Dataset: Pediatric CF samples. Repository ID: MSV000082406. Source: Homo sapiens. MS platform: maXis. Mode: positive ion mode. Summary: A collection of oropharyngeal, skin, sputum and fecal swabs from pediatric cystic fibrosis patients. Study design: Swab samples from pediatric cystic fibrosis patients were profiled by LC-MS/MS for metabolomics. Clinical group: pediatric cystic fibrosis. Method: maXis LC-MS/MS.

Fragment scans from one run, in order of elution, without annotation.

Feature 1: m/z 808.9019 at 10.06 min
133.0819=35; 163.0759=15; 177.1057=15; 207.1006=31
251.1308=30; 283.2600=34; 284.2624=14; 337.1031=20
365.1344=100; 366.1357=40; 427.2322=15; 465.3702=42
527.2069=18; 528.2258=15

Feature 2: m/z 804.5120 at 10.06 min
115.0730=19; 119.0487=25; 207.1012=24; 283.2604=57
313.0141=19; 341.0134=100; 342.0166=19; 359.0212=59
365.1301=27; 397.0759=20; 415.0841=26; 465.3725=28
471.1467=34; 801.0444=17

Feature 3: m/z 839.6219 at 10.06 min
99.0760=7; 117.0867=11; 157.1195=13; 159.1355=8
175.1265=17; 233.1719=21; 291.2157=13; 447.2931=8
563.3707=8; 835.4789=8; 836.4971=8; 837.4590=100
837.5959=7; 839.6213=11

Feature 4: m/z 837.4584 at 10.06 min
99.0769=5; 117.0868=16; 157.1182=8; 175.1289=18
233.1711=10; 291.2185=7; 293.1988=4; 309.2777=5
425.3139=5; 447.2896=4; 679.4629=5; 781.3816=4
835.4722=22; 837.4625=100

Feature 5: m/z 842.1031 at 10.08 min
157.1164=38; 175.1303=100; 186.1235=38; 215.1567=38
233.1729=72; 291.2123=37; 389.2470=53; 407.2994=40
447.2932=34; 838.4637=70; 839.4562=38; 839.5673=40
839.6281=38; 842.1018=68

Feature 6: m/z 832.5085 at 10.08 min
175.1326=16; 279.0854=21; 291.2263=15; 309.2778=49
335.1395=17; 367.0298=14; 381.1530=16; 383.0292=13
407.1295=18; 481.2056=15; 537.2688=100; 639.3376=82
640.3482=17; 779.4242=13

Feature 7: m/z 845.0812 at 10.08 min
117.0862=21; 175.1303=26; 186.1214=23; 215.1439=13
233.1745=18; 302.1992=16; 389.2615=13; 447.2945=20
505.3365=17; 563.3755=14; 842.1017=33; 842.6060=56
843.1037=17; 845.0844=100

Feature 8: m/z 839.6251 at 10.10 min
115.0697=10; 117.0873=27; 157.1185=15; 175.1293=43
186.1214=11; 233.1717=30; 270.7065=11; 273.1846=11
291.2165=13; 425.3112=11; 505.3406=14; 563.3783=14
837.4604=100; 839.6317=15

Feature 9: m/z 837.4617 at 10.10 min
115.0720=7; 117.0875=18; 137.1054=5; 175.1309=23
233.1725=21; 291.2173=7; 309.2741=9; 349.2583=7
367.2673=7; 621.4135=7; 679.4658=5; 781.4085=6
835.4887=24; 837.4610=100

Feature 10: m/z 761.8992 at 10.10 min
89.0549=34; 119.0508=73; 133.0819=100; 147.0438=75
159.0983=44; 163.0749=71; 177.1104=71; 207.1012=77
233.1163=42; 251.1278=94; 283.2621=58; 337.1036=29
425.2557=33; 759.5670=37

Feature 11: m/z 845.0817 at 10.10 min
175.1308=20; 186.1211=33; 233.1727=15; 244.1620=20
273.1842=22; 389.2512=15; 447.2906=22; 505.3315=21
563.3741=18; 727.4319=19; 842.1063=33; 842.6058=54
843.0971=17; 845.0830=100

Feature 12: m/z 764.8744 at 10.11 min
119.0485=85; 133.0804=77; 147.0437=54; 163.0750=59
177.1069=51; 189.0960=38; 191.0719=23; 207.1023=88
251.1268=57; 283.2605=100; 295.1552=32; 337.0983=39
381.2247=22; 762.4266=21
